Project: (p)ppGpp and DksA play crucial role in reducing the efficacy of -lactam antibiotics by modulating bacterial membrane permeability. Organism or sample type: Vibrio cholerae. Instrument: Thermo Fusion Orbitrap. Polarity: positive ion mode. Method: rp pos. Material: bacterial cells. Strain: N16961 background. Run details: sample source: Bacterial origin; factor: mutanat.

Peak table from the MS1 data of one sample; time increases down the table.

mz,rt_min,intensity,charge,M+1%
523.4205,11.78,1.8e4,-,-
369.2976,11.78,1.7e4,-,-
693.4701,11.78,1.1e4,-,-
679.4738,11.78,1.1e4,-,-
715.4534,11.78,1.1e4,-,-
680.4809,11.78,1.0e4,-,-
716.7493,11.78,9.5e3,-,-
388.3422,11.78,9.4e3,-,-
787.4722,11.78,8.6e3,-,-
435.3681,11.81,2.4e4,-,-
824.4417,11.81,1.8e4,1,43
477.8540,11.81,8.8e3,-,-
669.4467,11.81,7.2e3,-,-
411.7261,11.81,6.7e3,-,-
645.4496,11.81,6.5e3,-,-
801.4363,11.81,6.0e3,-,-
741.5236,11.84,1.1e4,-,-
143.9969,11.84,1.0e4,-,-
733.4322,11.84,1.0e4,-,-
134.0380,11.84,9.0e3,-,-
401.1671,11.84,7.3e3,-,-
233.0769,11.84,6.5e3,-,-
678.4703,11.87,2.3e4,-,-
168.9803,11.87,1.9e4,-,-
134.9587,11.87,1.9e4,-,-
784.4972,11.87,1.5e4,1,65
647.4647,11.87,1.5e4,1,59
180.9842,11.87,1.4e4,-,-
103.0067,11.87,1.4e4,-,-
71.9520,11.87,1.2e4,-,-
772.4593,11.87,1.2e4,2,76
747.4799,11.87,1.0e4,-,-
387.2267,11.87,7.7e3,-,-
335.1653,11.87,7.1e3,-,-
379.2488,11.90,2.2e4,-,-
130.9651,11.90,1.7e4,-,-
414.7003,11.90,1.2e4,-,-
823.4829,11.90,1.2e4,-,-
902.5155,11.90,1.0e4,-,-
774.4590,11.90,9.0e3,-,-
415.1827,11.90,8.6e3,-,-
734.4711,11.90,8.6e3,-,-
429.1983,11.90,6.0e3,-,-
162.9737,11.93,3.4e4,-,-
393.2975,11.93,3.4e4,1,25
817.4663,11.93,3.0e4,1,42
144.9809,11.93,2.1e4,-,-
765.4653,11.93,1.9e4,1,42
478.3680,11.93,1.5e4,-,-
524.3713,11.93,1.4e4,-,-
805.4542,11.93,1.4e4,-,-
120.0198,11.93,1.3e4,-,-
812.4282,11.93,1.3e4,-,-
269.2112,11.93,1.1e4,-,-
822.4577,11.93,1.1e4,-,-
301.1326,11.93,9.2e3,-,-
131.9615,11.93,8.2e3,-,-
317.1272,11.93,7.8e3,-,-
845.4641,11.93,7.0e3,-,-
422.2042,11.93,7.0e3,-,-
376.2595,11.96,2.9e4,-,-
177.0071,11.96,1.9e4,-,-
791.4812,11.96,1.4e4,1,45
839.4470,11.96,1.3e4,-,-
393.2862,11.96,1.1e4,-,-
194.9999,11.96,9.2e3,-,-
776.4623,11.96,8.7e3,-,-
121.9887,11.96,8.4e3,-,-
257.1360,11.96,8.3e3,-,-
371.1630,11.96,7.7e3,-,-
349.1809,11.96,7.0e3,-,-
125.9863,11.99,3.4e4,-,-
70.9806,11.99,2.1e4,-,-
310.2070,11.99,1.7e4,-,-
136.0044,11.99,1.3e4,-,-
153.0051,11.99,1.2e4,-,-
219.0540,11.99,1.0e4,-,-
166.0023,11.99,9.8e3,-,-
357.1471,11.99,8.8e3,-,-
295.2245,11.99,7.4e3,-,-
371.1742,11.99,7.4e3,-,-
318.1589,11.99,6.7e3,-,-
202.0331,11.99,6.6e3,-,-
81.0172,11.99,6.3e3,-,-
236.9151,11.99,5.9e3,-,-
103.9782,12.02,3.4e4,-,-
158.9631,12.02,2.7e4,-,-
359.2105,12.02,2.6e4,1,23
160.9600,12.02,1.7e4,-,-
153.0071,12.02,1.6e4,-,-
88.9527,12.02,9.8e3,-,-
121.0174,12.02,8.4e3,-,-
203.0591,12.02,6.8e3,-,-
239.0890,12.02,6.7e3,-,-
161.0296,12.02,5.1e3,-,-
173.0785,12.02,5.1e3,-,-
179.0225,12.02,4.6e3,-,-
88.9911,12.05,3.0e4,-,-
120.9788,12.05,2.7e4,-,-
255.0588,12.05,2.6e4,-,-
